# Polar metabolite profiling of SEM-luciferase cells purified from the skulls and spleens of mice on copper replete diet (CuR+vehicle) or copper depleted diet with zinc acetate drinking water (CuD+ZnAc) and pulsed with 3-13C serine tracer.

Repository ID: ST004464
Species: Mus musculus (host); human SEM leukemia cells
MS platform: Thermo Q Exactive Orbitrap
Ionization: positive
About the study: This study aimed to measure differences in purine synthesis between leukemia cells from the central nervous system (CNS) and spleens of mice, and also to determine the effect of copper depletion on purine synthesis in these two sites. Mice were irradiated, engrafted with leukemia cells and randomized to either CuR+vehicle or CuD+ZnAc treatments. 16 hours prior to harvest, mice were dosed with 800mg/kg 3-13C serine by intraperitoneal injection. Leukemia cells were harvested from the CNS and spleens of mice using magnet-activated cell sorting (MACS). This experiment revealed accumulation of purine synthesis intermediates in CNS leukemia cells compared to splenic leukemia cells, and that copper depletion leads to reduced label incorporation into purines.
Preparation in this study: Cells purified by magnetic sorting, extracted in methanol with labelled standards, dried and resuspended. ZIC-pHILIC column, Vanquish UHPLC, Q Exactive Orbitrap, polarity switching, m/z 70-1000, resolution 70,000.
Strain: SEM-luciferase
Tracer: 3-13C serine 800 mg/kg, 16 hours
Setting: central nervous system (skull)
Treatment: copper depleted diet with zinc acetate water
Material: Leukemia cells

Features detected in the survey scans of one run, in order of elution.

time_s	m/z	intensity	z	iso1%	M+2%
444	375.179	1.2e6	-	-	-
444	291.059	8.3e5	-	-	-
444	241.125	7.3e5	-	-	-
444	115.038	5.3e5	-	-	-
444	225.068	4.3e5	-	-	-
444	239.135	4.2e5	-	-	-
444	250.982	4.0e5	-	-	-
444	202.034	3.8e5	-	-	-
444	344.986	3.1e5	-	-	-
444	329.131	2.9e5	-	-	-
444	272.116	2.9e5	-	-	-
444	118.122	2.7e5	-	-	-
444	246.063	2.6e5	-	-	-
444	203.065	2.5e5	-	-	-
444	219.054	1.9e5	-	-	-
444	294.072	1.7e5	-	-	-
445	345.029	1.1e6	-	-	-
445	210.059	9.1e5	-	-	-
445	209.075	6.6e5	-	-	-
445	261.053	5.2e5	-	-	-
445	156.028	4.2e5	-	-	-
445	81.033	3.8e5	-	-	-
445	293.075	3.8e5	-	-	-
445	293.088	3.4e5	-	-	-
445	319.050	3.4e5	-	-	-
445	198.148	3.3e5	-	-	-
445	289.045	3.2e5	-	-	-
445	397.052	3.1e5	-	-	-
445	220.078	3.0e5	-	-	-
445	310.299	2.7e5	-	-	-
445	194.084	2.5e5	-	-	-
445	278.078	2.3e5	-	-	-
445	119.085	2.0e5	-	-	-
445	114.110	2.0e5	-	-	-
445	614.450	1.9e5	-	-	-
445	383.380	1.8e5	-	-	-
445	195.060	1.7e5	-	-	-
446	207.074	8.4e5	-	-	-
446	307.054	8.0e5	-	-	-
446	202.070	4.9e5	-	-	-
446	190.034	4.4e5	-	-	-
446	276.186	4.0e5	-	-	-
446	342.086	3.2e5	-	-	-
446	192.105	3.2e5	-	-	-
446	111.007	2.9e5	-	-	-
446	357.065	2.5e5	-	-	-
446	127.050	2.2e5	-	-	-
446	277.093	2.1e5	-	-	-
446	136.039	2.0e5	-	-	-
446	167.033	1.8e5	-	-	-
447	710.037	8.0e5	-	-	-
447	715.992	4.5e5	-	-	-
447	342.989	3.8e5	-	-	-
447	243.043	3.6e5	-	-	-
447	143.033	3.6e5	-	-	-
447	286.103	2.3e5	-	-	-
447	267.188	1.9e5	-	-	-
448	231.093	1.5e6	-	-	-
448	296.120	1.2e6	-	-	-
448	554.023	1.0e6	1	44	-
448	122.096	9.0e5	-	-	-
448	389.036	8.5e5	-	-	-
448	90.091	6.9e5	-	-	-
448	172.132	6.5e5	-	-	-
448	177.039	6.4e5	-	-	-
448	336.312	5.4e5	-	-	-
448	194.117	4.2e5	-	-	-
448	413.983	3.5e5	-	-	-
448	373.189	3.0e5	-	-	-
448	227.180	3.0e5	-	-	-
448	209.152	3.0e5	-	-	-
448	230.042	3.0e5	-	-	-
448	170.117	2.8e5	-	-	-
448	154.049	2.4e5	-	-	-
449	314.072	1.4e6	-	-	-
449	605.027	8.6e5	1	39	-
449	203.054	5.0e5	-	-	-
449	609.022	4.3e5	-	-	-
449	112.086	4.0e5	-	-	-
449	147.028	3.9e5	-	-	-
449	296.086	2.3e5	-	-	-
449	148.003	2.2e5	-	-	-
449	349.057	2.1e5	-	-	-
450	395.025	1.1e6	-	-	-
450	178.070	3.7e5	-	-	-
450	337.146	2.7e5	-	-	-
452	495.033	9.8e5	-	-	-
452	128.070	5.2e5	-	-	-
452	347.042	3.6e5	-	-	-
452	256.075	3.3e5	-	-	-
452	158.080	3.2e5	-	-	-
453	283.040	1.5e6	-	-	-
453	552.025	1.2e6	-	-	-
453	178.122	8.0e5	-	-	-
453	328.100	7.5e5	-	-	-
453	79.229	6.0e5	-	-	-
453	79.007	5.3e5	-	-	-
453	186.196	4.7e5	-	-	-
453	876.043	4.5e5	-	-	-
453	79.672	3.7e5	-	-	-
